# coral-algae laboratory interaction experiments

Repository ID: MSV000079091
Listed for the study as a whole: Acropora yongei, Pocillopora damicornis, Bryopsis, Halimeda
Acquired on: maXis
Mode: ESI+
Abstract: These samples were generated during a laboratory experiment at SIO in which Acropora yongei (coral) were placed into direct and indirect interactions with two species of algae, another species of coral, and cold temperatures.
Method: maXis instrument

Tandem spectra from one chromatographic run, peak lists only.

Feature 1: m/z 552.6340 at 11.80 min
202.0692, 28 | 214.9674, 25 | 223.0735, 26 | 226.2509, 44 | 226.9568, 29 | 227.2293, 25 | 254.2872, 76 | 255.2922, 26 | 257.2628, 28 | 265.1255, 25 | 268.2719, 27 | 268.3119, 28 | 270.3166, 46 | 282.3185, 63 | 296.3253, 34 | 313.1812, 42 | 482.5188, 35 | 483.3066, 27 | 492.5535, 33 | 549.4767, 27 | 550.6330, 100 | 550.6937, 31

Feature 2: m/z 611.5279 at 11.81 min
185.1451, 57 | 226.9502, 77 | 226.9896, 66 | 229.0130, 80 | 254.2961, 58 | 277.1862, 76 | 282.3183, 55 | 336.9357, 62 | 337.1729, 74 | 352.2404, 70 | 379.2789, 74 | 445.2884, 54 | 488.7902, 55 | 493.5433, 89 | 496.3446, 59 | 546.5398, 69 | 553.5904, 69 | 555.5756, 68 | 576.3872, 57 | 595.4706, 73 | 608.3662, 58 | 609.3993, 100

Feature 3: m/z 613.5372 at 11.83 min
90.9824, 30 | 150.0502, 28 | 257.2812, 31 | 270.9893, 45 | 282.3225, 32 | 283.1991, 29 | 302.8858, 32 | 345.2257, 27 | 492.3556, 26 | 492.5494, 45 | 499.8441, 25 | 510.3492, 25 | 543.4366, 29 | 543.4806, 30 | 545.4768, 26 | 548.4687, 40 | 569.5037, 24 | 571.5030, 49 | 596.5372, 24 | 611.2856, 25 | 611.3889, 26 | 611.4996, 100

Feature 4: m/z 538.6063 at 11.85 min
91.0563, 23 | 129.9921, 23 | 149.1090, 26 | 158.9617, 79 | 212.2436, 28 | 226.9736, 24 | 254.2830, 68 | 255.2977, 35 | 256.2600, 35 | 268.2982, 25 | 282.3174, 80 | 339.0506, 28 | 351.1948, 24 | 402.1555, 25 | 415.4491, 27 | 482.5173, 24 | 492.5435, 45 | 492.5555, 48 | 535.5308, 24 | 536.3685, 33 | 536.6133, 100 | 536.7161, 27

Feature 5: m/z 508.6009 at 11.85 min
56.0352, 39 | 176.8473, 45 | 195.1060, 52 | 228.2574, 64 | 237.9649, 57 | 242.2843, 42 | 263.1436, 61 | 284.2994, 53 | 286.3156, 48 | 320.8431, 38 | 326.3402, 47 | 344.8486, 42 | 371.1420, 55 | 371.1797, 57 | 420.3019, 40 | 460.6635, 52 | 492.5183, 39 | 505.4690, 39 | 505.5137, 45 | 506.3306, 47 | 506.5200, 43 | 506.5627, 100

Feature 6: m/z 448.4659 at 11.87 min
106.9455, 30 | 123.0992, 30 | 124.1094, 44 | 174.9331, 29 | 179.0010, 33 | 188.9923, 30 | 196.1817, 100 | 197.1823, 29 | 205.1211, 37 | 259.1213, 32 | 308.3391, 32 | 318.3234, 31 | 332.3280, 35 | 333.3308, 34 | 334.3229, 33 | 350.3368, 38 | 352.8024, 30 | 359.1914, 40 | 360.3473, 41 | 392.2970, 34 | 431.4512, 34 | 432.4542, 62

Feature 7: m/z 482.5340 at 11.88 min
135.1171, 19 | 225.0787, 29 | 230.9238, 25 | 231.2565, 20 | 254.2899, 18 | 256.2966, 22 | 258.2867, 22 | 266.2881, 22 | 280.1624, 24 | 280.3122, 27 | 283.3195, 26 | 300.8270, 24 | 311.1455, 25 | 351.2175, 18 | 413.2559, 24 | 420.3105, 22 | 441.2140, 26 | 450.4792, 21 | 464.5168, 42 | 480.5293, 25 | 480.5652, 39 | 482.5284, 100

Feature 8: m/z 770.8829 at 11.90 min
158.9674, 26 | 179.1072, 21 | 226.9524, 89 | 250.1176, 20 | 251.1123, 29 | 294.9399, 25 | 362.9258, 100 | 405.3675, 20 | 430.9113, 63 | 430.9707, 21 | 437.2882, 20 | 447.3720, 40 | 459.3808, 21 | 475.4081, 23 | 488.8584, 20 | 498.8807, 29 | 498.9178, 20 | 585.7543, 25 | 702.5702, 22 | 703.5907, 20 | 766.6393, 28 | 767.8045, 22

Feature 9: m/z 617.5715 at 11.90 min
158.9761, 18 | 208.1361, 18 | 208.9601, 18 | 226.9556, 28 | 235.9816, 18 | 251.1280, 18 | 276.9301, 18 | 294.9280, 18 | 343.1117, 19 | 345.9238, 18 | 414.7928, 24 | 415.3599, 21 | 418.9985, 20 | 432.4083, 19 | 436.9307, 20 | 501.4232, 26 | 501.4327, 35 | 502.4288, 32 | 571.4992, 20 | 602.0635, 18 | 614.5290, 29 | 615.5396, 100

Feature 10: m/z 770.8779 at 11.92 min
158.9622, 12 | 164.0166, 10 | 194.9977, 12 | 196.9348, 9 | 221.1198, 9 | 222.1202, 11 | 226.9520, 100 | 265.1955, 11 | 294.9388, 29 | 307.9932, 10 | 354.9155, 11 | 362.9293, 43 | 387.2876, 12 | 429.3129, 11 | 430.9109, 40 | 452.4810, 10 | 498.9546, 12 | 550.1034, 11 | 625.5516, 10 | 625.6035, 10 | 639.7915, 11 | 660.2498, 10

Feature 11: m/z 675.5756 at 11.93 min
158.9673, 44 | 191.1036, 30 | 197.9797, 27 | 209.1153, 39 | 226.9505, 34 | 265.9668, 100 | 269.3365, 32 | 270.9660, 30 | 301.2681, 28 | 338.2528, 31 | 419.3534, 31 | 447.3602, 35 | 461.3732, 30 | 471.3848, 30 | 573.4380, 28 | 613.5529, 27 | 627.5583, 27 | 630.5914, 28 | 657.5193, 28 | 673.5311, 45 | 673.5827, 47 | 675.5828, 82

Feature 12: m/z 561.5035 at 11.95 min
158.9660, 28 | 208.1389, 32 | 242.2502, 33 | 262.2155, 26 | 270.3083, 25 | 282.3056, 29 | 284.2938, 27 | 303.2454, 27 | 308.8980, 28 | 348.2982, 27 | 445.3660, 54 | 449.8501, 26 | 473.4038, 34 | 475.3473, 31 | 501.4137, 29 | 538.3595, 28 | 559.1249, 51 | 559.3760, 38 | 559.4672, 30 | 559.5103, 100 | 559.5983, 32 | 559.8741, 28

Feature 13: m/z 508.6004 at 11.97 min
129.9874, 29 | 130.0101, 31 | 198.0163, 26 | 208.9516, 29 | 242.2848, 35 | 259.3261, 29 | 265.1666, 26 | 269.9473, 28 | 270.3125, 29 | 271.3262, 30 | 312.9085, 28 | 322.8658, 25 | 357.7119, 24 | 410.4273, 30 | 420.2002, 26 | 420.3103, 27 | 423.1930, 32 | 445.3580, 27 | 489.9451, 26 | 492.4965, 24 | 506.3906, 24 | 506.5627, 100

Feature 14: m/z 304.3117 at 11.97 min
91.0492, 30 | 128.0542, 29 | 212.2354, 100 | 213.0556, 13 | 213.2440, 29 | 302.1836, 22

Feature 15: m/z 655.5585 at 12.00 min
106.9544, 38 | 139.1026, 33 | 151.0722, 34 | 179.1364, 35 | 215.1209, 41 | 235.1362, 38 | 257.1412, 36 | 319.2424, 35 | 377.3011, 36 | 386.1773, 38 | 445.3669, 54 | 487.5316, 33 | 494.5765, 37 | 511.3656, 100 | 512.3755, 63 | 543.4744, 45 | 569.5172, 35 | 573.4868, 34 | 590.4408, 35 | 620.3979, 38 | 655.5501, 71 | 655.5659, 48

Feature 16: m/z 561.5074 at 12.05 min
194.1328, 16 | 207.1395, 16 | 208.1824, 14 | 220.0573, 17 | 226.9398, 19 | 264.2106, 17 | 271.3083, 16 | 284.3112, 19 | 308.9031, 23 | 317.2392, 17 | 374.3340, 15 | 445.3635, 100 | 446.3654, 29 | 447.3724, 15 | 457.3844, 14 | 459.3990, 25 | 460.4225, 21 | 473.4022, 33 | 474.3931, 29 | 558.4985, 15 | 559.4096, 17 | 559.5142, 51

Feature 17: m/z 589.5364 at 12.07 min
131.0826, 29 | 172.1127, 29 | 181.1625, 28 | 251.1981, 28 | 277.1692, 28 | 294.2872, 36 | 303.2775, 30 | 305.2473, 40 | 325.3183, 35 | 331.2658, 78 | 347.2489, 35 | 349.2870, 100 | 349.3167, 28 | 390.8577, 28 | 453.2864, 35 | 517.3087, 35 | 573.5290, 41 | 586.5254, 39 | 587.3162, 31 | 587.5016, 88 | 587.5431, 49 | 589.5348, 65

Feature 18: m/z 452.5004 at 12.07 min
98.1075, 43 | 128.1040, 40 | 147.0070, 44 | 187.0352, 49 | 196.0659, 46 | 200.2044, 89 | 214.2651, 47 | 226.9623, 44 | 228.2352, 100 | 230.9394, 55 | 248.1225, 52 | 252.2580, 45 | 256.2699, 80 | 259.0322, 43 | 283.9596, 51 | 315.1077, 60 | 320.3136, 41 | 335.1796, 46 | 432.4770, 41 | 449.1012, 44 | 450.4969, 42 | 450.5264, 42

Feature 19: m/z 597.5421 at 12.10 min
123.1148, 66 | 129.9989, 57 | 138.0567, 62 | 158.9639, 61 | 226.9529, 97 | 238.9540, 68 | 275.1238, 54 | 282.3066, 57 | 282.3334, 62 | 283.3298, 69 | 312.3324, 54 | 314.9945, 55 | 360.3457, 54 | 412.2303, 78 | 421.2571, 57 | 426.9772, 63 | 427.2812, 57 | 525.4300, 55 | 552.3495, 55 | 584.1591, 57 | 594.5025, 61 | 595.3734, 100

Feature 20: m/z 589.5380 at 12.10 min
130.1622, 50 | 137.0517, 51 | 163.1067, 52 | 195.1037, 64 | 247.9407, 45 | 263.1667, 50 | 278.2325, 45 | 303.2641, 53 | 347.2443, 62 | 349.2727, 85 | 442.2925, 55 | 460.3700, 51 | 461.4200, 51 | 475.5435, 49 | 503.3623, 46 | 521.4316, 45 | 531.3898, 51 | 573.5457, 54 | 587.4108, 47 | 587.4552, 45 | 587.4938, 100 | 587.5114, 93

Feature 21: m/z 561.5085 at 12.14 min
158.9639, 4 | 221.1116, 4 | 275.1570, 4 | 282.3127, 4 | 312.8787, 4 | 331.2296, 4 | 339.7181, 5 | 431.3505, 11 | 432.3557, 5 | 445.3665, 29 | 446.3679, 12 | 459.3896, 8 | 473.3868, 7 | 474.3885, 7 | 543.4734, 6 | 544.4955, 4 | 559.3644, 5 | 559.5159, 100

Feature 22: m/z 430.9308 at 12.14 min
90.9730, 18 | 99.9476, 9 | 157.9803, 13 | 158.9648, 100 | 195.1288, 20 | 225.2670, 10 | 226.9508, 28 | 229.0457, 11 | 288.1933, 18 | 304.2442, 18 | 311.2869, 11 | 352.6578, 12 | 372.1678, 10 | 375.2157, 18 | 375.2696, 8 | 429.3261, 24

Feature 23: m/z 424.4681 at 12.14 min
112.1248, 48 | 165.0449, 40 | 172.1641, 55 | 173.1817, 62 | 187.1929, 62 | 200.2067, 79 | 215.0865, 55 | 222.9030, 36 | 242.2540, 55 | 244.8916, 39 | 251.1003, 62 | 256.2604, 100 | 256.2843, 52 | 262.9089, 39 | 265.1283, 57 | 293.1831, 64 | 316.8464, 49 | 365.2311, 48 | 377.2519, 78 | 405.2045, 49 | 407.4649, 43 | 422.2781, 38

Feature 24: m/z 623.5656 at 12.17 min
140.9731, 36 | 144.0778, 37 | 197.0854, 39 | 218.9221, 38 | 226.9523, 100 | 235.2062, 44 | 255.0214, 39 | 263.2434, 37 | 281.9385, 40 | 305.1663, 39 | 352.9404, 44 | 420.3423, 44 | 534.8312, 42 | 553.3911, 38 | 557.3879, 42 | 580.3529, 43 | 606.5646, 40 | 620.5610, 38 | 620.9127, 62 | 621.4245, 74 | 621.5304, 37 | 621.8940, 40

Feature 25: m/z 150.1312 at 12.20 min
106.0691, 38 | 107.0625, 16 | 120.0812, 47 | 121.0887, 44 | 124.9700, 28 | 132.0901, 49 | 133.0769, 48 | 133.0975, 25 | 133.9614, 24 | 134.0995, 32 | 134.1801, 8 | 135.1000, 100 | 135.1044, 36 | 148.1125, 25

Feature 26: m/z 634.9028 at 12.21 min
90.9730, 7 | 104.0782, 7 | 146.9418, 9 | 158.9627, 8 | 192.0221, 7 | 226.9511, 100 | 226.9910, 8 | 227.9581, 7 | 263.1989, 7 | 298.9783, 10 | 362.9293, 10 | 363.2501, 7 | 429.1944, 7 | 430.9014, 8 | 497.5091, 7 | 505.4164, 7 | 516.4478, 10 | 516.5307, 7 | 520.5920, 8 | 556.8309, 8 | 613.5098, 8 | 632.5428, 8

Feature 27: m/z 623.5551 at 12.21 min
130.1576, 48 | 138.0544, 49 | 216.9185, 46 | 224.1730, 39 | 226.9488, 100 | 241.0392, 51 | 242.9259, 42 | 270.9744, 39 | 295.1403, 48 | 297.3098, 44 | 335.2145, 46 | 360.8101, 39 | 376.0671, 44 | 429.3798, 42 | 434.9001, 43 | 464.5171, 38 | 477.7920, 46 | 485.3401, 49 | 564.5850, 46 | 620.4339, 53 | 620.5577, 53 | 621.4140, 55

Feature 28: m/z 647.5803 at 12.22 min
106.9518, 44 | 156.0668, 34 | 177.1285, 41 | 207.1452, 32 | 208.1451, 32 | 212.0993, 33 | 226.9504, 56 | 270.9809, 33 | 330.8930, 59 | 404.3243, 50 | 405.3323, 33 | 432.3471, 50 | 459.3691, 65 | 460.4005, 50 | 487.4156, 41 | 559.4285, 39 | 587.5566, 39 | 613.5248, 40 | 614.5094, 46 | 625.5603, 34 | 645.5775, 100 | 647.5751, 56

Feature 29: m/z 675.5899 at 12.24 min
71.0977, 44 | 139.0369, 44 | 149.0190, 35 | 149.0627, 47 | 160.0909, 36 | 172.0364, 34 | 216.1017, 44 | 226.9600, 45 | 242.9437, 40 | 265.9590, 57 | 266.9759, 37 | 270.9899, 37 | 338.9404, 44 | 350.1631, 38 | 446.3648, 38 | 476.4241, 39 | 527.4858, 35 | 531.4385, 35 | 596.4462, 44 | 637.8313, 36 | 672.5644, 38 | 673.5547, 100

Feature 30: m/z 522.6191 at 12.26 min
130.1574, 16 | 181.0523, 16 | 181.9415, 16 | 191.1494, 16 | 208.9716, 16 | 222.1114, 17 | 240.2705, 16 | 270.3161, 23 | 271.3275, 16 | 282.2693, 16 | 298.9193, 18 | 300.8715, 20 | 349.1448, 18 | 359.2476, 18 | 366.8925, 16 | 385.1973, 16 | 386.1802, 16 | 470.8067, 17 | 471.1088, 16 | 489.7776, 23 | 520.5819, 100 | 520.6603, 18

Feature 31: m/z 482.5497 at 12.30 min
112.1114, 37 | 116.0635, 31 | 158.9613, 32 | 167.0447, 31 | 203.0580, 33 | 226.2497, 33 | 227.2603, 29 | 254.2942, 100 | 255.2937, 40 | 258.2801, 38 | 259.2833, 29 | 273.2489, 29 | 282.3160, 49 | 298.8837, 29 | 312.3340, 30 | 425.2714, 31 | 451.4987, 34 | 462.3402, 31 | 464.5149, 90 | 465.5156, 46 | 480.3349, 39 | 480.4943, 51

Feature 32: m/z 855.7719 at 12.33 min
158.9632, 53 | 206.1098, 63 | 258.2699, 53 | 259.1333, 53 | 305.1798, 53 | 325.2056, 62 | 349.2480, 53 | 355.1397, 54 | 430.9177, 81 | 445.4281, 57 | 447.8842, 100 | 448.9093, 53 | 486.3285, 54 | 487.3595, 56 | 489.3850, 58 | 515.8893, 65 | 571.5229, 66 | 614.7787, 56 | 672.8454, 59 | 675.8348, 56 | 716.7421, 58 | 853.5977, 70

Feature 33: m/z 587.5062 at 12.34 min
131.1617, 35 | 135.0012, 29 | 141.1240, 29 | 153.1268, 30 | 156.1307, 31 | 199.1449, 31 | 226.9535, 42 | 230.9503, 35 | 247.1309, 33 | 254.2881, 29 | 263.1974, 28 | 270.9864, 33 | 297.1681, 27 | 303.1928, 29 | 337.9342, 33 | 347.2408, 28 | 362.9304, 27 | 497.1080, 39 | 556.2705, 34 | 580.6204, 29 | 585.4067, 33 | 585.5117, 100

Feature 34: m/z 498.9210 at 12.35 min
90.9793, 15 | 131.0940, 8 | 157.0571, 8 | 158.9655, 100 | 221.0770, 8 | 226.9539, 52 | 227.1721, 8 | 228.9716, 7 | 268.3074, 7 | 271.9804, 7 | 311.1638, 7 | 332.2438, 7 | 333.1541, 9 | 333.7168, 7 | 366.9699, 7 | 384.4107, 8 | 457.1596, 8 | 478.8405, 9 | 495.5718, 32 | 496.3130, 7 | 496.5721, 37 | 497.3307, 10

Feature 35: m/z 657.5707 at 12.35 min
104.8893, 17 | 109.0255, 15 | 123.0002, 25 | 149.0949, 26 | 206.1280, 16 | 263.1979, 18 | 291.2290, 16 | 319.2661, 24 | 389.3342, 16 | 417.3513, 19 | 430.3615, 17 | 431.3489, 63 | 445.3667, 100 | 459.3673, 26 | 459.3773, 22 | 473.3907, 25 | 473.3964, 24 | 527.4945, 39 | 543.4861, 20 | 561.5027, 18 | 611.4933, 16 | 657.5746, 28

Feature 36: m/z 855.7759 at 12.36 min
221.1147, 67 | 226.9491, 83 | 251.0753, 58 | 292.9927, 52 | 305.1801, 95 | 308.1933, 54 | 336.1802, 51 | 364.1834, 60 | 377.2367, 53 | 379.9094, 53 | 430.9170, 100 | 445.3088, 53 | 457.3849, 55 | 498.8932, 95 | 517.8336, 64 | 544.5283, 55 | 583.8954, 54 | 624.8376, 57 | 653.1525, 53 | 689.9446, 61 | 692.7938, 55 | 853.6429, 74

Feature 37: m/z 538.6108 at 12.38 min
129.9884, 39 | 158.9728, 61 | 178.9771, 36 | 197.9845, 42 | 200.9595, 42 | 226.9552, 65 | 244.0737, 38 | 254.2814, 61 | 255.2967, 67 | 265.9501, 53 | 268.3168, 42 | 282.2765, 37 | 282.3160, 78 | 283.3165, 39 | 284.2977, 36 | 284.3219, 34 | 310.3606, 42 | 450.9353, 37 | 492.5437, 100 | 493.5495, 48 | 509.8196, 41 | 536.5978, 95

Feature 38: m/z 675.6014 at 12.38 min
132.9878, 41 | 158.9643, 48 | 175.0726, 39 | 175.0963, 40 | 221.1261, 45 | 226.9422, 50 | 265.9619, 100 | 351.2289, 53 | 405.1721, 39 | 405.3334, 43 | 417.3444, 48 | 420.9917, 45 | 447.3596, 46 | 489.3736, 43 | 508.5858, 43 | 531.4893, 65 | 557.4794, 43 | 580.7806, 39 | 611.5004, 47 | 657.5327, 64 | 672.6132, 55 | 673.5677, 61

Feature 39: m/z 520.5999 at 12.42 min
90.9742, 46 | 165.0870, 100 | 175.9644, 46 | 181.9433, 40 | 191.1456, 56 | 219.1452, 44 | 237.0719, 46 | 254.2841, 43 | 270.3046, 43 | 277.1835, 46 | 282.2879, 46 | 282.3146, 42 | 304.1932, 43 | 346.3400, 44 | 398.9620, 43 | 434.8239, 43 | 447.3254, 48 | 474.5346, 45 | 487.2263, 53 | 517.3629, 43 | 518.3201, 53 | 518.3680, 94

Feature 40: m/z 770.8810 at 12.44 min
158.9629, 17 | 163.0344, 17 | 226.9503, 100 | 227.9581, 27 | 228.9626, 22 | 236.0994, 16 | 237.1059, 19 | 294.9413, 46 | 308.8960, 16 | 309.1582, 17 | 362.9296, 81 | 362.9898, 17 | 430.9044, 37 | 434.9482, 16 | 446.3880, 16 | 447.3463, 19 | 457.3427, 20 | 459.3793, 21 | 460.3964, 17 | 700.5651, 16 | 707.4601, 17 | 768.7374, 16

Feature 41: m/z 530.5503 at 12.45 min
123.0433, 52 | 140.1356, 53 | 158.9591, 64 | 226.9411, 85 | 226.9518, 100 | 254.2143, 56 | 265.1359, 55 | 307.1513, 48 | 329.2469, 48 | 331.1835, 58 | 341.1130, 50 | 343.2424, 68 | 359.3699, 52 | 380.6742, 65 | 445.2252, 76 | 445.2755, 48 | 470.1529, 55 | 481.3674, 64 | 499.2897, 64 | 527.3601, 53 | 527.3967, 56 | 528.3102, 74

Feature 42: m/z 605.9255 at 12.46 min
90.9780, 48 | 158.9652, 98 | 185.1270, 60 | 224.8029, 56 | 226.9502, 94 | 235.2112, 48 | 237.0382, 60 | 252.9416, 48 | 265.9624, 100 | 268.9568, 59 | 333.9535, 46 | 334.9354, 46 | 335.1828, 51 | 362.9269, 90 | 433.4236, 49 | 469.3341, 50 | 469.9503, 60 | 500.4397, 51 | 529.4717, 56 | 602.5298, 91 | 603.4745, 80 | 603.5449, 58

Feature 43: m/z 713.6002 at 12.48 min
149.0896, 38 | 158.9691, 38 | 221.1136, 60 | 222.1499, 51 | 226.9520, 47 | 375.9661, 34 | 398.8711, 63 | 431.3567, 78 | 432.3422, 37 | 433.3636, 53 | 445.3655, 63 | 446.3686, 40 | 448.9987, 45 | 459.3899, 38 | 473.3915, 100 | 489.3860, 34 | 527.4764, 40 | 543.4862, 53 | 647.5524, 35 | 711.5870, 36 | 711.7209, 36 | 711.7683, 68

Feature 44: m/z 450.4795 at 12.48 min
132.9876, 44 | 164.9193, 44 | 165.1696, 48 | 172.1122, 47 | 180.9934, 67 | 187.0374, 100 | 194.1863, 67 | 196.1656, 40 | 196.1851, 43 | 198.1912, 59 | 200.1960, 55 | 249.1658, 42 | 256.2673, 46 | 273.1613, 41 | 291.1161, 51 | 329.2488, 56 | 350.8133, 47 | 370.1635, 44 | 434.3868, 49 | 447.4329, 43 | 448.2812, 44 | 448.4691, 46

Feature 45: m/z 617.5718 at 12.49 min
177.1255, 21 | 226.9466, 21 | 306.2546, 23 | 314.2038, 19 | 317.8372, 20 | 319.2531, 21 | 331.2323, 23 | 347.3118, 21 | 362.9235, 32 | 374.2930, 21 | 377.2895, 21 | 428.8846, 20 | 475.4123, 20 | 487.4077, 100 | 488.4122, 33 | 488.7704, 23 | 489.4035, 23 | 501.4272, 45 | 601.3660, 20 | 614.5348, 23 | 615.5233, 36 | 615.6183, 20

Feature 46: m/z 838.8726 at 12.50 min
158.9622, 25 | 172.1617, 25 | 175.1144, 22 | 226.9505, 56 | 226.9758, 21 | 242.9625, 22 | 265.9537, 35 | 294.9373, 26 | 309.2647, 23 | 322.2406, 23 | 362.9232, 100 | 430.9153, 87 | 431.9180, 31 | 433.3389, 38 | 435.4772, 21 | 498.9005, 27 | 523.2571, 22 | 549.4276, 25 | 566.8672, 26 | 566.8981, 28 | 754.7724, 21 | 836.8997, 28

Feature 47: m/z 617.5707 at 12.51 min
110.0265, 36 | 140.0630, 36 | 152.9790, 35 | 158.9613, 34 | 173.1016, 34 | 226.9339, 48 | 263.2040, 39 | 445.3436, 36 | 445.3730, 50 | 450.3928, 33 | 482.2632, 31 | 484.2168, 32 | 487.4069, 100 | 489.4039, 34 | 515.4621, 59 | 529.4865, 33 | 582.8336, 36 | 599.5493, 50 | 614.4960, 39 | 614.5424, 60 | 615.4269, 52 | 615.5477, 80

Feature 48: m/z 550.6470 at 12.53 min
121.1016, 41 | 129.9982, 45 | 230.9259, 43 | 240.2761, 37 | 241.1398, 36 | 246.0988, 47 | 254.2831, 40 | 254.2888, 83 | 255.0683, 48 | 255.2855, 39 | 264.1435, 48 | 270.3206, 37 | 282.3186, 100 | 310.2890, 37 | 356.2867, 39 | 367.1732, 47 | 373.1597, 40 | 414.2449, 37 | 464.5175, 55 | 492.5387, 56 | 507.4450, 39 | 548.3730, 38

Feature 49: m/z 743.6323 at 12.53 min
164.0441, 26 | 195.1054, 27 | 197.0738, 34 | 198.9679, 29 | 225.1076, 29 | 226.9489, 100 | 270.9719, 31 | 275.1850, 33 | 319.2521, 29 | 348.2886, 29 | 367.1846, 29 | 401.9428, 28 | 445.3436, 29 | 447.3851, 35 | 473.3755, 34 | 475.3730, 32 | 545.4979, 27 | 587.4811, 28 | 739.5259, 28 | 739.6774, 34 | 740.5829, 27 | 743.6311, 36

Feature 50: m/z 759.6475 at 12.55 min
139.0365, 45 | 158.9593, 54 | 208.1382, 45 | 226.9482, 51 | 256.1681, 46 | 266.1346, 47 | 279.1805, 46 | 319.2626, 46 | 352.9111, 46 | 366.3620, 56 | 388.1516, 57 | 391.3309, 52 | 417.4275, 46 | 430.8997, 100 | 459.3806, 50 | 474.3948, 70 | 547.5165, 45 | 559.4676, 46 | 571.5270, 48 | 717.7846, 46 | 728.8696, 49 | 757.6384, 63

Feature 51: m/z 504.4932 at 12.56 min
251.7964, 100 | 256.2964, 66 | 333.2401, 70 | 362.8516, 66 | 371.1593, 62 | 391.2419, 67 | 412.2820, 61 | 425.4125, 69 | 435.8093, 69 | 437.2300, 75 | 449.3190, 59 | 457.2601, 67 | 473.4449, 66 | 474.3855, 74 | 487.3649, 62 | 489.5972, 66 | 493.7545, 66 | 497.7476, 64 | 498.8571, 64 | 501.3846, 93 | 502.3136, 62 | 502.5944, 75

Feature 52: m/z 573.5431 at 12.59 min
165.0725, 16 | 226.9504, 14 | 256.2645, 14 | 258.1777, 15 | 273.1021, 16 | 298.9123, 13 | 327.8468, 15 | 339.9517, 16 | 349.2710, 13 | 352.0112, 19 | 359.2098, 13 | 413.2666, 17 | 460.3434, 14 | 466.9491, 16 | 474.3378, 13 | 488.8275, 16 | 513.2317, 13 | 516.4121, 17 | 548.8638, 15 | 569.9348, 15 | 570.3591, 17 | 571.5118, 100

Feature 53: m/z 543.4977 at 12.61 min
113.1294, 100 | 132.9814, 64 | 136.0135, 69 | 158.9844, 60 | 167.0128, 64 | 193.0462, 64 | 198.1934, 94 | 209.1131, 63 | 226.9582, 64 | 274.1855, 73 | 305.2375, 71 | 319.1268, 81 | 350.8128, 58 | 459.9917, 76 | 488.2543, 74 | 523.3735, 63 | 534.3010, 63 | 540.2830, 64 | 540.4818, 79 | 541.3835, 61 | 541.4338, 60 | 541.9017, 73

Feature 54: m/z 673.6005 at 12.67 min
135.0107, 38 | 158.9585, 36 | 172.0372, 37 | 230.2533, 38 | 265.9659, 78 | 274.1380, 39 | 294.9313, 37 | 375.3456, 50 | 391.3481, 41 | 421.8848, 42 | 431.3697, 71 | 447.4118, 45 | 501.4316, 38 | 529.4882, 42 | 531.4709, 100 | 532.4963, 40 | 546.4861, 73 | 587.4734, 52 | 627.0268, 42 | 670.4816, 39 | 670.6073, 39 | 671.5456, 86

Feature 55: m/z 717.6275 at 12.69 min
122.1588, 40 | 132.0103, 41 | 216.9355, 42 | 226.9534, 53 | 235.1270, 40 | 261.2118, 40 | 349.1556, 47 | 362.3402, 41 | 380.6644, 45 | 394.3072, 43 | 432.3445, 55 | 434.3699, 43 | 445.3633, 100 | 473.3982, 72 | 476.3576, 43 | 489.4037, 99 | 527.4842, 52 | 528.4982, 51 | 538.8206, 50 | 575.5062, 39 | 690.5792, 40 | 715.5980, 97

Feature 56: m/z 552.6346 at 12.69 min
123.0439, 30 | 129.9804, 28 | 158.9584, 60 | 177.1302, 32 | 208.0470, 28 | 216.9267, 35 | 223.1050, 32 | 226.9504, 46 | 253.1452, 30 | 254.2817, 47 | 255.2834, 48 | 265.9601, 26 | 268.3075, 29 | 282.2825, 27 | 282.3142, 100 | 313.2141, 30 | 401.9398, 27 | 452.7219, 27 | 465.5364, 29 | 532.5209, 27 | 549.3293, 31 | 550.6251, 56

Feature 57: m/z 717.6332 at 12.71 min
149.0974, 36 | 158.9716, 63 | 198.9889, 34 | 201.1037, 38 | 226.9504, 90 | 243.9410, 52 | 416.8864, 43 | 431.3543, 60 | 445.3657, 100 | 446.3704, 50 | 447.3812, 46 | 459.3807, 57 | 463.3275, 43 | 473.3966, 55 | 487.3754, 53 | 527.4609, 34 | 545.4801, 53 | 563.4999, 35 | 573.5097, 34 | 630.6639, 35 | 714.5861, 37 | 715.5756, 83

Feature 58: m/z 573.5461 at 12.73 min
104.9933, 26 | 177.0968, 24 | 179.0974, 31 | 192.1136, 33 | 240.9134, 27 | 293.2110, 28 | 301.2179, 26 | 320.2217, 33 | 350.2916, 24 | 371.1567, 24 | 420.8544, 26 | 434.9236, 37 | 447.5444, 27 | 487.3760, 26 | 491.3785, 27 | 529.2576, 28 | 541.3696, 24 | 556.8466, 32 | 570.5976, 24 | 571.4174, 27 | 571.5162, 100 | 571.5695, 32

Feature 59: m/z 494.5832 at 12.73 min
127.0151, 25 | 136.1226, 26 | 149.0175, 24 | 153.0491, 19 | 156.1343, 15 | 158.9641, 100 | 172.1209, 27 | 209.2343, 16 | 226.9504, 46 | 235.1374, 18 | 240.9234, 16 | 246.2100, 15 | 270.2948, 17 | 286.0412, 15 | 293.1497, 23 | 334.8588, 22 | 357.1533, 22 | 371.2333, 16 | 376.3149, 19 | 418.3415, 17 | 419.3344, 15 | 492.5149, 21

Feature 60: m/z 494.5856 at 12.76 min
156.1439, 30 | 158.9617, 100 | 172.1152, 35 | 174.1296, 38 | 174.9308, 30 | 177.1070, 31 | 187.1168, 48 | 191.1691, 36 | 207.1081, 34 | 226.9536, 52 | 233.0622, 44 | 266.2172, 32 | 270.2812, 37 | 270.3055, 45 | 305.2542, 34 | 359.1995, 34 | 375.2850, 33 | 393.8231, 36 | 433.3112, 31 | 434.3631, 37 | 446.2825, 33 | 492.5830, 38

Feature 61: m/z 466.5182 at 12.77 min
124.0875, 57 | 129.9905, 69 | 134.9949, 61 | 152.9406, 64 | 158.9642, 69 | 197.0722, 56 | 197.9663, 56 | 209.1102, 57 | 226.9562, 62 | 228.2220, 62 | 234.1532, 69 | 237.0983, 59 | 242.2405, 92 | 258.2839, 75 | 284.2879, 62 | 284.3148, 69 | 285.2777, 100 | 297.2175, 57 | 304.1402, 61 | 346.1762, 66 | 361.1125, 66 | 432.4632, 67

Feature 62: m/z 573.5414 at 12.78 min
107.0795, 47 | 123.1193, 44 | 165.1318, 45 | 226.9498, 34 | 249.1195, 33 | 301.2068, 38 | 305.1988, 34 | 322.8595, 50 | 349.2834, 34 | 357.2053, 35 | 371.1638, 40 | 371.2404, 38 | 401.3119, 34 | 434.8898, 36 | 447.2198, 37 | 458.4401, 34 | 490.4394, 34 | 530.5263, 76 | 531.5221, 38 | 540.8369, 44 | 541.3641, 34 | 571.4979, 100

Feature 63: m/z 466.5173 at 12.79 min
82.9394, 38 | 102.0980, 42 | 116.0558, 41 | 129.9851, 88 | 136.0504, 40 | 140.1439, 52 | 146.0612, 33 | 150.1236, 39 | 158.9705, 54 | 196.0910, 51 | 197.9944, 68 | 198.9692, 44 | 214.2186, 45 | 226.9581, 53 | 227.9399, 43 | 242.2508, 67 | 242.2552, 100 | 243.2641, 52 | 331.1068, 35 | 333.1873, 54 | 423.2391, 45 | 464.3022, 53
